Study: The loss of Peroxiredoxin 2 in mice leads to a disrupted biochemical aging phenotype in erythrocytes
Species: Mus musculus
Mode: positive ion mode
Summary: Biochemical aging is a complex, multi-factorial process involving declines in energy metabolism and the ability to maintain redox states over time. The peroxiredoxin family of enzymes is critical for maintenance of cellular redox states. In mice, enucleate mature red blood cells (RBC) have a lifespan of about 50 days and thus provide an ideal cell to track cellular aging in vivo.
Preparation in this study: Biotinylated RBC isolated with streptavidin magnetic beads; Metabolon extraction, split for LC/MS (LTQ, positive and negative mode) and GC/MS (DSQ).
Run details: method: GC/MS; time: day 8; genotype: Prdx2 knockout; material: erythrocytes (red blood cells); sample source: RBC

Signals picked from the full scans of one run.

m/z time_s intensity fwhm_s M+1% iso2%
177.1 946 1.0e5 2 - -
354.8 946 8.1e4 2 - -
145.4 946 7.7e4 3 - -
179.0 946 7.6e4 1 - -
78.1 946 5.7e4 2 - -
96.5 946 1.2e5 2 - -
76.9 947 1.0e5 1 - -
251.0 947 7.9e4 1 - -
190.2 947 7.2e4 3 - -
117.1 947 7.0e4 2 - -
103.0 947 5.7e4 3 - -
280.0 947 1.0e5 2 - -
343.9 947 6.6e4 1 - -
222.2 947 5.8e4 2 - -
219.2 947 1.1e5 1 - -
266.0 947 9.2e4 4 - -
85.1 947 6.2e4 1 - -
414.2 947 5.9e4 2 - -
131.9 948 7.1e4 3 - -
251.3 948 5.9e4 1 - -
415.2 948 7.5e4 5 - -
340.5 949 1.3e5 2 - -
197.2 949 6.6e4 2 - -
328.0 949 6.4e4 2 - -
220.4 949 6.9e4 3 - -
399.1 949 6.0e4 1 - -
117.1 949 6.6e4 2 - -
96.0 950 1.5e5 4 - -
95.2 950 6.8e4 2 - -
55.1 950 5.9e4 2 - -
204.9 951 1.1e5 7 - -
356.2 951 7.9e4 5 - -
279.7 951 6.5e4 1 - -
146.4 951 1.1e5 2 - -
119.1 951 8.4e4 2 - -
355.0 951 1.2e5 2 - -
206.0 952 2.7e5 5 - -
146.1 952 6.6e4 3 - -
219.3 952 6.5e4 2 - -
203.2 952 6.1e4 2 - -
133.9 952 1.1e5 1 - -
115.0 952 8.2e4 1 - -
96.9 953 7.0e4 2 - -
130.9 953 8.6e4 1 - -
401.2 953 7.0e4 2 - -
266.4 953 6.6e4 2 - -
324.7 953 1.4e5 4 - -
162.8 953 7.3e4 2 - -
251.2 953 7.4e4 2 - -
72.3 954 1.9e5 2 - -
176.9 954 7.6e4 3 - -
324.1 954 7.3e4 2 - -
268.0 954 6.6e4 3 - -
223.1 954 6.0e4 2 - -
415.0 954 1.1e5 2 - -
194.2 954 7.0e4 2 - -
253.1 954 6.9e4 2 - -
326.0 955 8.1e4 1 - -
77.2 955 7.3e4 2 - -
340.2 955 5.7e4 1 - -
59.1 955 1.1e5 4 - -
190.7 955 1.8e5 2 - -
132.0 955 5.9e4 2 - -
280.3 956 1.2e5 11 - -
356.1 956 7.9e4 2 - -
177.1 956 8.3e4 3 - -
103.0 956 7.5e4 1 - -
430.1 956 9.2e4 2 - -
165.1 956 7.7e4 1 - -
278.9 956 7.3e4 1 - -
179.0 956 6.0e4 3 - -
355.2 956 1.5e5 5 - -
266.1 956 8.0e4 3 - -
57.1 956 6.2e4 2 - -
400.2 957 8.5e4 2 - -
194.1 957 8.4e4 5 - -
148.7 957 6.7e4 1 - -
117.2 957 6.5e4 4 - -
95.3 957 7.2e4 3 - -
328.1 957 6.5e4 4 - -
430.2 958 1.1e5 1 - -
251.1 958 7.3e4 1 - -
269.1 958 6.3e4 1 - -
417.1 958 5.8e4 1 - -
77.1 958 7.0e4 1 - -
431.2 958 5.7e4 3 - -
429.2 958 1.8e5 3 - -
210.1 958 8.9e4 1 - -
72.4 959 2.2e5 3 - -
342.3 959 1.5e5 2 - -
97.2 959 8.0e4 1 - -
297.4 959 7.2e4 2 - -
354.5 959 6.5e4 2 - -
326.1 959 1.1e5 2 - -
78.1 959 6.4e4 2 - -
75.0 960 2.1e5 22 - -
401.2 960 7.1e4 2 - -
115.1 960 6.7e4 4 - -
329.1 960 6.6e4 1 - -
195.2 960 6.1e4 2 - -
